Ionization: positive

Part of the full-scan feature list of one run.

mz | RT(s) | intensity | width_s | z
133.976 | 3 | 3.1e1 | 10 | -
378.843 | 4 | 3.2e1 | 7 | -
388.838 | 4 | 3.0e1 | 3 | -
381.845 | 6 | 3.5e1 | 4 | -
161.968 | 6 | 3.0e1 | 7 | -
125.967 | 9 | 5.6e1 | 24 | -
384.842 | 10 | 5.9e1 | 21 | -
341.816 | 11 | 3.4e1 | 8 | -
281.051 | 12 | 4.5e1 | 3 | -
100.963 | 12 | 3.1e1 | 5 | -
377.846 | 12 | 3.2e1 | 8 | -
383.836 | 13 | 5.7e1 | 5 | -
159.966 | 13 | 3.4e1 | 14 | -
343.816 | 13 | 3.1e1 | 10 | -
489.751 | 13 | 2.9e1 | 4 | -
342.816 | 14 | 3.1e1 | 4 | -
144.965 | 15 | 3.6e1 | 10 | -
188.978 | 16 | 3.3e1 | 12 | -
341.811 | 16 | 3.2e1 | 4 | -
281.052 | 17 | 5.9e1 | 33 | -
140.953 | 17 | 6.9e1 | 33 | -
385.842 | 17 | 4.6e1 | 13 | -
388.837 | 17 | 3.9e1 | 6 | -
381.842 | 18 | 3.8e1 | 6 | -
223.063 | 18 | 3.5e1 | 15 | -
300.867 | 19 | 3.3e1 | 4 | -
126.967 | 20 | 3.2e1 | 11 | -
383.842 | 20 | 5.4e1 | 13 | -
146.955 | 20 | 3.8e1 | 12 | -
342.812 | 20 | 3.1e1 | 4 | -
341.815 | 21 | 3.8e1 | 3 | -
386.842 | 22 | 5.3e1 | 17 | -
185.988 | 22 | 4.8e1 | 25 | -
382.844 | 23 | 6.4e1 | 11 | -
379.837 | 23 | 4.1e1 | 12 | -
343.823 | 23 | 3.4e1 | 6 | -
117.982 | 23 | 3.2e1 | 4 | -
144.965 | 24 | 4.0e1 | 16 | -
161.968 | 24 | 3.7e1 | 8 | -
103.964 | 25 | 4.0e1 | 25 | -
